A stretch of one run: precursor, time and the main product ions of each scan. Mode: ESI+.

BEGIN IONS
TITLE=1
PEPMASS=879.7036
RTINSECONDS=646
551.5038 12
552.5065 20
577.5181 74
578.5213 100
579.5331 74
580.5361 99
605.5496 65
606.5529 97
862.7948 7
877.0060 5
END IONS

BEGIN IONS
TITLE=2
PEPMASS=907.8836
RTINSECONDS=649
578.5209 10
579.5252 17
580.5286 11
603.5323 7
604.5381 31
605.5420 65
606.5490 92
607.5563 100
608.5591 83
632.5664 6
633.5704 15
634.5757 13
890.8127 9
END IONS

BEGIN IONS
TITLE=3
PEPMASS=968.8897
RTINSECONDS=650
339.2873 7
589.5165 5
591.5332 29
603.5298 21
605.5483 7
617.5479 48
629.5458 5
631.5624 43
641.5477 40
643.5611 13
645.5773 18
655.5635 36
669.5806 100
681.5804 17
683.5944 8
695.5944 6
933.8181 15
951.8346 78
END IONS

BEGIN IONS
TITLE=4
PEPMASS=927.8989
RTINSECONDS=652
271.2403 4
289.2526 6
339.2907 11
340.2908 4
603.5297 57
604.5337 100
605.5370 4
627.5309 22
628.5369 50
629.5466 12
910.7896 24
END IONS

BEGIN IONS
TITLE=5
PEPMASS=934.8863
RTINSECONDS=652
603.5325 6
604.5364 18
605.5396 44
606.5455 54
607.5458 42
608.5579 19
609.5585 10
630.5506 5
631.5616 17
632.5618 42
633.5693 84
634.5732 100
635.5764 62
659.5872 6
660.5889 5
661.5909 6
917.8322 20
END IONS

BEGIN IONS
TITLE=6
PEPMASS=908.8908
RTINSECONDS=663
577.5189 9
578.5179 26
579.5245 28
580.5297 12
581.5396 11
605.5474 26
606.5524 76
607.5569 100
608.5680 51
609.5712 55
633.5834 7
634.5823 31
635.5861 39
891.8298 4
END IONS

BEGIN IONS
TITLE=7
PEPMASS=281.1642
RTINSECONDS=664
121.0312 5
122.0320 4
149.0226 61
150.0257 74
151.0280 100
206.0903 6
207.0915 16
281.1619 20
END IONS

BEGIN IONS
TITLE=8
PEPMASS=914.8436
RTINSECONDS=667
563.5378 18
575.5032 31
591.5676 100
593.5832 8
600.5040 7
601.5082 15
603.5327 99
615.5546 73
617.5460 8
627.5332 20
628.5319 9
629.5489 32
631.5699 38
641.5815 24
643.5992 27
645.6090 7
657.5887 8
897.8120 33
END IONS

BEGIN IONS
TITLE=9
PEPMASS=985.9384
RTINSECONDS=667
601.5165 15
602.5192 24
603.5320 31
604.5353 37
629.5478 23
630.5510 38
632.5661 19
634.5808 16
658.5822 25
659.5953 28
660.5977 51
684.5977 18
685.6099 58
686.6115 100
687.6271 18
688.6285 39
712.6285 15
968.8679 59
END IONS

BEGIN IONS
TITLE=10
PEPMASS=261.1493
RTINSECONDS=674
98.9768 100
135.1128 13
140.0009 13
160.0344 14
201.0648 24
201.0832 16
244.1431 26
END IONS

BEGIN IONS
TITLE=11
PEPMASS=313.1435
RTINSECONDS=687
91.0574 61
149.0243 100
183.0984 5
205.0845 20
212.1298 6
212.1495 4
212.1824 6
END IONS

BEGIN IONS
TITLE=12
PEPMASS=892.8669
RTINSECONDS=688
549.4839 8
577.5182 12
593.5826 58
619.5991 100
621.6149 24
647.6324 13
875.8390 13
892.8586 86
END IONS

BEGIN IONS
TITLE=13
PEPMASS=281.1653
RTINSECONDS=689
121.0286 4
149.0232 57
150.0260 83
151.0276 100
206.0916 6
207.0925 15
281.1663 25
END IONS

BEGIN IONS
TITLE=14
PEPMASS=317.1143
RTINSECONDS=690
88.1135 6
89.1166 3
256.9595 1
259.1634 4
317.1107 100
END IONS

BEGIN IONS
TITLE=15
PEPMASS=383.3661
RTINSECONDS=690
95.0864 3
103.1338 3
123.1182 4
133.1003 4
135.1136 4
161.1321 3
175.1474 4
217.1982 4
229.1945 3
259.2387 3
271.2411 5
287.2785 7
301.1408 73
301.2888 18
313.2841 10
365.3258 4
383.3641 100
END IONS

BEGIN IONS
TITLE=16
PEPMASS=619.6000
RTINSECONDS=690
71.0869 1
85.1027 1
525.8884 1
619.6017 100
END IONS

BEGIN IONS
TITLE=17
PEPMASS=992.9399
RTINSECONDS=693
577.5170 2
578.5156 1
579.5237 2
603.5367 2
604.5320 3
605.5401 7
606.5388 8
607.5488 3
689.6443 2
690.6407 4
691.6472 13
692.6511 18
693.6525 11
717.6639 1
718.6657 2
719.6793 2
975.9104 2
992.9347 100
END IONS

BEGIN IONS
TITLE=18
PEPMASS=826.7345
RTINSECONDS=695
369.3512 100
809.6891 6
809.7333 7
826.7387 98
END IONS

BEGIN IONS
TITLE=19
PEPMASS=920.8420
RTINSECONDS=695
369.3557 11
575.4903 2
579.5270 2
605.5380 2
619.5959 2
620.5956 3
621.5582 52
623.5684 14
649.5862 10
649.6094 3
903.8070 3
920.8328 100
END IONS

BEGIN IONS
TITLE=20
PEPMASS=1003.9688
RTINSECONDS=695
591.5322 41
592.5364 56
603.5349 6
604.5338 8
605.5475 6
606.5479 8
619.5633 7
620.5631 12
676.6251 12
688.6238 9
701.6320 5
702.6453 9
703.6559 42
704.6586 100
715.6520 27
716.6574 59
730.6755 9
986.9095 10
END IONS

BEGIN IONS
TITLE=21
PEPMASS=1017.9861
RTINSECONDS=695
603.5302 13
604.5350 40
605.5386 54
606.5415 31
631.5552 6
632.5608 5
689.6304 6
690.6448 7
691.6413 9
692.6561 6
715.6625 13
716.6583 47
717.6636 100
718.6658 93
1000.9230 14
END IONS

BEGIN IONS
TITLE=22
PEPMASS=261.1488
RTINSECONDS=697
54.9876 9
67.0545 5
98.9768 100
99.9850 26
140.0042 18
141.0067 44
142.0895 7
152.1169 11
159.0005 16
159.0396 19
160.0396 29
184.1060 13
219.0848 14
219.1381 9
242.9708 19
END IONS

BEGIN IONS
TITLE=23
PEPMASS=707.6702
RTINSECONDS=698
81.0727 1
161.1278 1
184.0762 3
259.2335 1
287.2735 2
301.3047 1
321.3143 1
339.3309 2
369.3489 17
370.3523 1
419.3889 13
429.2378 4
499.4413 1
553.4850 2
553.5164 1
690.4855 1
707.6653 100
END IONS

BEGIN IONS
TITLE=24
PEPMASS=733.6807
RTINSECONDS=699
184.0735 10
185.0702 1
259.2424 1
273.2583 1
285.2634 1
287.2682 2
301.2869 1
313.2863 1
365.3354 1
367.3383 7
369.3499 11
431.3811 1
445.4006 7
457.4055 1
525.4785 1
579.4933 2
621.5463 1
733.6833 100
END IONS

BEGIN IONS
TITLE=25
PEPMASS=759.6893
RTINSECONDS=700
184.0743 7
185.0755 1
215.1754 1
273.2548 1
301.2856 1
327.3038 1
367.3357 10
369.3513 10
377.3361 1
391.3554 2
395.3669 1
471.4271 2
483.4191 1
551.4871 1
591.5162 1
605.5128 1
757.1456 2
759.6984 100
END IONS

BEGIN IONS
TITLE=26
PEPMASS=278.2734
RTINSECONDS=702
98.9766 30
121.0286 6
149.0229 100
158.0119 59
205.0865 21
218.0339 7
218.0659 11
END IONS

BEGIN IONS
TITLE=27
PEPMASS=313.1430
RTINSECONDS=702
91.0555 70
121.0233 4
149.0226 100
205.0886 32
212.1322 5
263.2420 8
269.0383 8
296.1946 6
313.1432 57
END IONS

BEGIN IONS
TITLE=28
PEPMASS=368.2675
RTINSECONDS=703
88.1134 100
89.1159 48
90.1210 7
199.9660 5
323.3208 6
368.2666 59
END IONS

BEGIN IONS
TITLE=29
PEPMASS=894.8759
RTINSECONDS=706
551.5024 6
551.5185 6
607.5630 6
621.6197 100
829.6840 5
859.7192 11
877.7264 6
877.8767 5
END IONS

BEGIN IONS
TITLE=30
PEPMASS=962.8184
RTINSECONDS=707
549.4797 8
551.4945 5
577.5128 60
579.5375 6
605.5501 4
635.5920 4
661.6027 6
662.6257 4
663.6230 70
689.6368 45
689.6625 19
691.6549 11
717.6616 6
880.7388 4
927.7822 4
945.7977 7
945.9092 4
962.8097 100
END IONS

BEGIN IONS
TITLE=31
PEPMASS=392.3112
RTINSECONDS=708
149.0231 100
150.0262 50
167.0332 12
168.0367 7
279.1588 4
280.1614 8
END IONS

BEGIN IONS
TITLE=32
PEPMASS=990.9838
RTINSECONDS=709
577.5170 80
579.5327 4
605.5485 41
663.6265 9
689.6431 42
691.6574 100
717.6739 78
973.9059 4
END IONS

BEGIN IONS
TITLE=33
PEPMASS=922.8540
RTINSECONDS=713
367.3339 5
369.3466 6
623.5721 95
649.5889 49
922.8574 100
END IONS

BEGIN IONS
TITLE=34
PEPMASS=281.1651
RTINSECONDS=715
122.0330 4
149.0226 57
150.0261 77
151.0281 100
206.0878 9
207.0904 20
281.1663 25
END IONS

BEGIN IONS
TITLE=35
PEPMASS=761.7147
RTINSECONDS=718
184.0724 48
185.0753 6
367.3341 7
369.3518 11
473.4375 6
485.4302 3
595.5514 2
761.7133 100
END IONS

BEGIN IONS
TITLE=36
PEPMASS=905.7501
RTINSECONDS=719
577.5126 6
578.5190 15
603.5323 20
604.5363 49
605.5409 83
606.5491 100
631.5652 5
632.5703 12
888.8005 5
END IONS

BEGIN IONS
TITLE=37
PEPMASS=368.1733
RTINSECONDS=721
88.1134 100
89.1168 48
90.1200 7
END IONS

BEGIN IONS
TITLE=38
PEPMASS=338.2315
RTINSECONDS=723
59.0631 100
60.0668 16
60.0832 49
88.1133 6
149.0240 11
205.0846 7
209.1298 7
211.1143 5
237.1168 8
254.1376 5
254.1961 6
255.1212 6
255.1316 7
255.1461 7
278.9454 7
279.1585 10
296.1927 10
321.2613 5
END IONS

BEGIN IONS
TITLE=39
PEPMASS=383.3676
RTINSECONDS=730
189.1634 2
287.2712 3
301.1405 54
301.2880 11
313.2908 6
383.3630 100
END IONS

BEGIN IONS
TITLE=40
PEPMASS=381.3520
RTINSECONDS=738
102.1279 100
103.1312 41
381.3503 23
END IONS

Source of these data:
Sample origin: Homo sapiens
Genotype: PPP1R3B knockdown (shRNA 2640)
Method: positive mode QTOF lipidomics
Material: cultured hepatoma cells
Medium: delipidated serum DMEM
Time: 24 h
Treatment: oleic acid 200 uM
Strain: HuH-7 Lok
Dataset: Metabolomics Workbench ST000678 - GNPS - Functional genomics study on Non Alcoholic fatty liver disease (NAFLD)
Tags: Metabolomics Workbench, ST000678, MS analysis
